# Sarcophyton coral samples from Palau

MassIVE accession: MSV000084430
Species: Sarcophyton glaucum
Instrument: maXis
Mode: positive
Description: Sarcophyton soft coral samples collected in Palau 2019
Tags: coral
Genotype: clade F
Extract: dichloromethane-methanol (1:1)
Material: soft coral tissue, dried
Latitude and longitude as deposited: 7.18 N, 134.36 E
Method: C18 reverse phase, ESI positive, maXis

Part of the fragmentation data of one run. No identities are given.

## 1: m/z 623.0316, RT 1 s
269.9217 4
289.9298 5
290.9136 4
291.9269 4
331.9420 11
351.9502 7
353.9458 4
393.9626 20
395.9580 4
413.9702 12
415.9662 11
455.9826 18
457.9779 5
475.9889 19
477.9847 32
478.9811 4
540.0040 88
541.0075 9
558.0154 28
623.0316 100

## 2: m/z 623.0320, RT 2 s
289.9292 5
331.9419 10
351.9499 8
353.9457 4
393.9617 18
413.9705 12
415.9661 12
455.9815 17
457.9783 5
475.9899 19
477.9850 33
478.9825 4
540.0034 86
541.0061 10
558.0148 26
623.0319 100

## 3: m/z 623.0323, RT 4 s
289.9290 6
291.9261 4
331.9427 9
351.9500 7
353.9449 4
393.9626 17
413.9693 11
415.9651 11
455.9826 16
457.9810 6
475.9893 17
477.9850 32
478.9876 4
540.0040 89
541.0059 9
558.0150 27
623.0321 100

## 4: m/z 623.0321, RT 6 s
125.9622 4
289.9294 6
290.9129 4
331.9426 10
351.9504 7
353.9468 4
393.9625 19
395.9597 4
413.9700 12
415.9658 11
455.9823 18
457.9789 6
475.9892 20
477.9853 34
540.0040 89
541.0063 9
558.0149 28
623.0321 100

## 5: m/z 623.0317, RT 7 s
269.9212 4
287.9335 4
289.9285 6
290.9138 4
329.9473 3
331.9424 10
351.9500 7
353.9443 4
393.9629 19
395.9590 4
413.9698 11
415.9645 12
455.9828 18
457.9788 5
475.9891 18
477.9846 34
478.9823 4
540.0036 85
541.0068 10
558.0143 29
623.0317 100

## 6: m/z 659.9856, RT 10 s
158.9391 5
301.1220 4
324.1871 5
325.2022 15
326.2028 7
327.2185 21
329.2351 4
339.1821 21
340.1887 7
341.1985 100
342.2024 22
343.2126 27
344.2168 12
345.2333 7
353.1590 5
353.2007 8
355.1795 24
355.2159 24
356.1819 15
356.2202 11
357.1964 24
358.2004 9
359.2052 8
541.0151 4
602.0198 9
622.0311 13

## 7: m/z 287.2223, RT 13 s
105.0383 16
140.9418 17
154.9422 27
155.9431 28
156.9404 23
162.9679 33
164.9678 37
172.9529 16
173.9567 15
174.9506 16
180.9279 21
182.9400 44
183.9415 34
184.9387 49
185.9396 17
190.9678 51
191.9706 25
192.9646 66
200.9516 50
201.9524 38
202.9489 41
218.9644 100
219.9662 82
220.9628 85
222.9235 25
248.9617 17
258.9474 17
276.9593 16

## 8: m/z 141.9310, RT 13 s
60.9105 24
77.9921 11
91.0198 21
94.0316 19
96.0462 13
97.0423 100
98.0454 11
99.9470 36
101.0127 22
101.9419 17
109.0092 25
117.9597 44
118.9628 28
119.9581 12
123.0254 30
127.0225 36
128.0421 34
129.0500 13
129.9926 14
130.0376 20
135.9730 24
139.0012 11
140.0313 12

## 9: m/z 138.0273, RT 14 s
64.9995 4
67.0154 1
77.9969 16
79.0049 7
80.0119 2
92.0153 37
93.0226 16
94.0314 52
95.0341 4
96.0110 12
110.0286 14
125.0185 3
136.0114 3
138.0273 100

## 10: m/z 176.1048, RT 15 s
71.0114 16
75.0076 16
82.0293 4
84.0457 7
84.9930 100
85.9959 3
98.0631 3
99.0105 4
102.0581 3
114.0598 15
116.0777 3
117.0240 27
118.0280 4
127.0324 5
128.0789 14
142.0580 5
144.0741 4
174.0890 89
176.1046 98

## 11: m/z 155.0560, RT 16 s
68.0110 3
95.0263 21
109.0445 100
110.0521 61
111.0581 10
137.0435 11
155.0559 49

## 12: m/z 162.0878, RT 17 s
58.0275 1
59.0088 1
60.0409 2
60.9887 2
70.9747 1
76.8902 1
82.0255 1
83.0368 1
84.9935 2
86.0631 1
88.0418 1
96.0470 1
100.0424 1
101.0280 1
102.0590 23
103.0078 3
103.0608 1
104.0084 1
114.0590 1
115.0314 1
116.0793 1
118.0542 1
119.8903 1
130.0577 2
131.0627 1
146.0527 1
160.0739 3
162.0876 100

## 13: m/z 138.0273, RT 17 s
65.0005 5
65.9951 1
67.0151 2
77.9976 22
79.0050 7
80.0117 3
92.0150 34
93.0224 15
94.0067 2
94.0312 57
95.0346 5
96.0106 14
97.0124 1
110.0033 1
110.0288 12
119.0050 4
125.0190 1
136.0128 2
138.0272 100

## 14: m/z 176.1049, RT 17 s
71.0117 10
75.0068 7
82.0305 4
83.0154 4
84.0445 9
84.9934 100
85.9949 3
87.0084 5
91.0195 7
92.8655 8
96.0467 4
98.0651 4
101.0289 6
102.0220 5
110.0677 5
112.0806 4
114.0599 36
116.0417 4
117.0248 20
118.0330 10
128.0789 20
133.0231 15
142.0598 8
152.9889 4
159.0365 4
161.0228 8
174.0895 99
176.1054 88

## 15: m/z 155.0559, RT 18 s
68.0111 4
95.0263 19
109.0445 100
110.0518 69
111.0582 9
137.0435 13
155.0555 44

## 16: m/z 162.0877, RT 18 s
58.0275 1
60.0431 3
60.9885 2
79.0199 1
83.0371 3
84.9932 7
86.0263 3
88.0399 3
91.0199 2
97.0198 1
100.0427 6
102.0590 22
103.0059 5
114.0599 2
115.0227 6
116.0751 2
117.0389 10
119.8906 2
128.0273 2
130.0570 4
132.0501 3
137.8973 2
143.0471 17
144.0533 42
145.0591 2
155.0367 4
160.0720 2
162.0876 100

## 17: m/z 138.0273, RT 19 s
64.9995 7
67.0131 1
77.9977 16
79.0046 6
80.0125 3
92.0151 31
93.0219 16
94.0312 56
95.0337 5
96.0105 8
109.0112 2
110.0039 2
110.0281 14
111.0326 2
119.0051 3
124.0101 2
125.0185 4
136.0115 3
138.0272 100

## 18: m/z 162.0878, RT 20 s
60.0410 2
64.9952 2
80.9092 2
84.9931 4
91.0192 3
92.0167 2
102.0589 21
103.0068 12
103.0608 2
105.0393 4
114.0583 2
115.0245 5
117.0270 3
119.8865 2
127.0243 2
128.0227 2
130.0581 3
142.0378 2
143.0458 6
144.0540 14
145.0556 3
160.0713 4
162.0879 100

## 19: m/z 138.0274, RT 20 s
64.9996 7
66.0083 2
77.9980 20
79.0039 7
80.0110 2
92.0152 39
93.0224 25
94.0311 58
95.0346 10
96.0104 14
110.0277 15
119.0027 2
120.0123 2
125.0191 4
136.0104 4
138.0274 100

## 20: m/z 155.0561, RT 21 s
68.0095 3
95.0273 23
109.0442 100
110.0517 61
111.0599 7
137.0422 10
155.0561 46

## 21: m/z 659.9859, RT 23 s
309.1545 5
340.1849 6
341.1978 10
343.1837 5
355.1729 13
356.1955 5
357.1948 5
490.0278 5
657.3704 100
658.3759 42

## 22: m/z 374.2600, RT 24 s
71.0119 39
93.0350 49
121.0377 57
135.0934 39
143.0564 42
181.0757 42
183.0938 51
190.0280 39
209.1135 38
225.1135 75
246.9202 46
269.9203 44
270.9596 54
276.0573 37
279.9637 38
285.9308 45
297.9750 46
312.9213 49
318.9841 40
329.9447 46
338.1090 40
340.1979 39
348.2400 56
374.2611 100

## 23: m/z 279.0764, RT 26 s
92.0152 30
93.0206 3
95.0266 5
108.0126 64
109.0157 4
110.0287 3
122.0419 8
123.0495 4
124.0574 100
125.0429 2
125.0600 6
155.9860 52
156.9876 3
186.0107 38
187.0125 3
204.0232 58
205.0260 4
213.0938 21
214.0959 3
279.0761 12

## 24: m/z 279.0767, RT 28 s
80.0136 2
92.0152 35
93.0212 4
95.0266 6
107.0287 3
108.0126 63
109.0153 4
110.0284 3
122.0415 8
123.0493 2
124.0573 100
125.0417 3
125.0611 6
155.9860 44
156.9884 3
186.0109 29
204.0234 47
205.0262 3
213.0939 19
214.0956 4
279.0752 13

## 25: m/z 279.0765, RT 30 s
64.9998 6
84.9237 8
92.0149 39
95.0272 5
104.0753 3
108.0127 80
122.0422 8
123.0498 8
124.0578 100
125.0613 4
133.0722 2
137.0167 4
145.0716 3
148.0861 2
155.9846 44
169.0828 2
173.0700 2
186.0109 35
187.0163 3
196.0635 2
204.0232 53
205.0241 3
205.0823 4
206.0284 3
212.0878 3
213.0939 18
214.0971 4
279.0775 19

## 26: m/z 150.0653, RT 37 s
68.9140 5
77.0019 14
79.0182 44
90.9394 6
91.0219 7
103.0227 72
104.0230 8
105.0111 11
105.0377 100
106.0431 10

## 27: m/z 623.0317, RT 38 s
289.9297 6
291.9248 4
331.9421 10
351.9500 7
353.9455 4
393.9623 18
413.9690 12
415.9657 11
455.9816 18
457.9781 5
475.9898 19
477.9846 33
478.9851 4
540.0031 81
541.0068 9
558.0143 29
623.0316 100

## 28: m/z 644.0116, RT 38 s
83.0139 5
324.1861 7
325.2025 100
326.2076 41
327.1782 6
327.2174 96
328.2209 18
339.1896 24
340.1909 12
341.1979 40
342.1983 14
343.2105 18
357.1932 7
393.9557 5
537.0549 5
602.0189 21
622.0369 9
644.0106 41

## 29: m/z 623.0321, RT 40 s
289.9294 5
331.9421 8
351.9498 6
373.9559 4
393.9627 18
413.9697 11
415.9658 12
455.9826 13
457.9773 5
475.9891 16
477.9848 29
540.0035 79
541.0064 9
558.0151 23
623.0314 100

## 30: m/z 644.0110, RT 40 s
307.1354 4
325.2019 100
326.2068 22
327.2172 84
328.2225 21
329.1230 5
329.2296 4
339.1824 22
341.1980 33
342.1952 11
343.2113 8
602.0234 28
622.0268 4
625.0530 4
642.3406 6
644.0087 44

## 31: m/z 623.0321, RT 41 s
269.9220 4
289.9298 6
290.9135 4
291.9257 4
331.9427 10
333.9375 4
351.9498 9
353.9460 4
393.9615 20
413.9695 13
415.9667 12
455.9822 17
457.9787 5
475.9897 21
477.9847 35
478.9822 4
540.0041 88
541.0063 11
558.0153 27
623.0323 100

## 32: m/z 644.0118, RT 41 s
323.1923 13
325.2027 100
326.2051 24
327.2168 88
328.2213 13
339.1805 23
340.1887 10
341.1964 38
342.2057 7
343.1660 5
343.2115 8
344.2139 4
345.1900 4
455.9847 8
514.3307 5
517.9873 5
540.0043 6
602.0205 26
622.0195 6
644.0109 35

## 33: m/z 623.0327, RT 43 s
269.9221 4
289.9295 5
290.9137 5
291.9246 4
331.9431 11
333.9369 4
351.9495 7
353.9446 4
373.9533 5
393.9630 21
413.9690 13
415.9647 11
455.9815 18
457.9792 5
475.9893 20
477.9847 33
478.9879 4
540.0034 88
541.0072 11
558.0142 29
623.0321 100

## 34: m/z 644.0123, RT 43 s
324.1935 8
325.2022 94
326.2087 40
327.1754 7
327.2193 100
328.2186 17
331.1420 6
339.1859 41
340.1860 11
341.1967 44
342.1978 13
343.2141 11
344.2138 5
357.1922 6
359.1660 6
455.9867 5
539.9922 8
602.0181 29
622.0394 11
623.0291 6
639.9938 5
641.3421 6
644.0153 45

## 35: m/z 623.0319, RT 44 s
269.9228 4
289.9297 6
290.9146 4
331.9436 10
351.9489 8
353.9461 4
373.9546 4
393.9633 20
395.9588 4
413.9698 13
415.9644 12
455.9822 17
457.9786 6
475.9891 21
477.9845 36
478.9809 5
540.0037 93
541.0071 9
558.0152 29
559.0200 4
623.0324 100

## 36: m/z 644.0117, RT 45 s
285.9793 5
323.1999 4
325.2014 100
326.2055 40
327.2179 92
328.2232 14
339.1806 34
340.1832 13
341.1970 49
342.1988 11
343.2113 8
562.0211 6
582.0092 9
602.0195 41
603.0313 6
604.0244 5
622.0444 8
644.0120 58

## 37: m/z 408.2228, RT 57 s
91.0199 3
119.0574 4
145.0738 3
154.0596 2
159.0924 4
164.0832 2
169.0737 3
175.0876 2
183.0944 4
185.1074 3
190.1004 3
195.0921 2
354.2325 12
390.2104 100
391.2133 22
392.2094 36
393.2110 4
406.2175 2
406.2458 4
408.2213 6

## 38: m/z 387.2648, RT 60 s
84.9227 2
178.0961 32
196.1119 2
205.1110 100
206.1147 13
209.0580 2
214.8978 2
218.0763 2
303.1330 2
327.2129 4
341.1701 5
342.1623 3
343.1862 3
351.9528 2
357.1550 3
359.1819 3
371.1737 5
385.1541 2
385.1894 2
385.2261 3

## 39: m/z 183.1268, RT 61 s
67.0162 3
72.0433 100
72.9013 4
73.0479 4
74.9165 3
84.9237 4
96.9050 4
97.9352 16
97.9596 3
108.0503 3
113.9321 12
116.9383 3
118.9121 4
122.9179 3
138.9207 3
141.9297 6
176.9562 8

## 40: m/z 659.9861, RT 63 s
325.2028 25
327.2184 9
328.2222 5
339.1847 13
340.1824 9
341.1584 6
341.1998 100
342.2033 29
343.1810 15
343.2117 20
344.2165 8
345.2003 6
347.1842 9
353.1710 10
355.1765 35
356.1810 17
356.2180 5
357.1936 26
358.1984 8
359.2061 38
422.0372 6
602.0256 7
622.0298 11

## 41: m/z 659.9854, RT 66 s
274.9137 5
323.1878 10
325.2038 63
326.2089 9
327.2211 17
328.2221 12
339.1819 27
340.1818 16
341.1963 100
342.2032 30
343.2140 18
345.2227 8
353.1640 7
353.1920 9
355.1807 48
356.1819 10
357.1922 56
358.1969 21
359.2096 29
360.1781 6
531.0899 5
622.0276 6

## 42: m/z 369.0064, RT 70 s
81.0356 23
151.0852 31
191.0504 19
270.1724 18
276.9714 22
297.9792 41
308.9836 23
325.1831 20
327.2218 100
329.6771 27
343.1776 18
355.9482 21
367.1906 20
367.2393 24

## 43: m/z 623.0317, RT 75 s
269.9214 4
289.9294 7
291.9258 4
329.9469 4
331.9424 11
351.9496 8
353.9452 4
373.9565 4
393.9628 18
395.9597 4
413.9700 14
415.9663 12
455.9819 17
457.9780 6
475.9891 20
477.9849 34
540.0037 91
541.0062 11
558.0160 29
623.0314 100

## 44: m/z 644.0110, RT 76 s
291.1444 3
325.2020 100
326.2034 31
327.2185 78
328.2231 20
329.2279 7
339.1805 32
341.1423 3
341.1965 40
342.1883 5
343.1748 6
343.2130 5
433.0598 4
454.8500 3
540.0022 4
542.0151 3
562.0114 4
582.0046 6
583.0450 3
602.0256 26
637.9863 3
639.9720 4
644.0131 44

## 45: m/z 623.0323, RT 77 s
269.9213 4
289.9291 6
291.9254 4
329.9472 4
331.9427 10
351.9503 7
353.9456 4
393.9627 19
413.9692 10
415.9659 11
455.9823 18
457.9787 5
475.9889 18
477.9854 32
478.9822 4
540.0037 81
541.0068 8
558.0153 28
559.0197 4
623.0317 100

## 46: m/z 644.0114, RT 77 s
307.1398 4
323.1890 5
325.2032 100
326.1609 5
326.2080 21
327.1790 4
327.2176 82
328.2198 18
329.2209 4
337.1611 4
339.1841 23
340.1855 14
341.1988 53
342.2043 9
343.1727 8
343.2078 6
344.1743 4
357.1942 3
582.0270 7
602.0184 19
622.0358 8
644.0115 41

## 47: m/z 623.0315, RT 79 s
269.9223 4
287.9335 4
289.9294 6
331.9427 9
333.9386 4
351.9508 7
353.9445 4
393.9629 17
395.9587 3
413.9708 13
415.9662 12
455.9828 18
457.9791 6
475.9898 18
477.9853 34
540.0040 84
541.0067 9
558.0160 29
623.0315 100

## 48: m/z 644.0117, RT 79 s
323.1880 13
325.2026 95
326.2048 32
327.2171 100
328.2234 28
339.1841 35
340.1941 7
341.1976 42
342.1927 6
343.2153 7
345.2267 6
355.1862 5
393.9614 5
518.0057 6
540.0057 5
582.0121 6
602.0233 45
603.0183 6
622.0324 12
640.0622 5
644.0113 64

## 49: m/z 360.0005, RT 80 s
81.0340 34
105.0373 40
107.0519 33
109.0700 41
121.0724 69
133.0736 33
145.0713 38
158.0825 33
159.0926 52
185.0750 28
197.1109 73
225.1367 30
253.1740 49
266.8971 36
271.1894 26
281.1746 38
286.8276 31
292.8813 28
299.1834 53
357.1897 100
358.1583 29
358.2006 84

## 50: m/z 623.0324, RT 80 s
269.9213 5
287.9336 4
289.9286 6
329.9455 4
331.9424 10
333.9376 4
351.9508 8
353.9458 3
373.9549 4
393.9633 21
395.9588 4
413.9707 12
415.9659 12
455.9823 17
457.9770 6
475.9895 18
477.9849 32
540.0035 90
541.0062 9
558.0142 30
623.0322 100

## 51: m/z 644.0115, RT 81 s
191.9518 4
291.1078 4
323.1876 4
325.2023 97
326.2045 18
327.2184 100
328.2219 17
339.1825 31
340.1857 5
341.1967 45
342.2010 9
343.2023 5
416.0316 4
499.5609 4
513.1055 3
518.0021 4
582.0162 6
602.0224 23
622.0345 4
644.0084 36
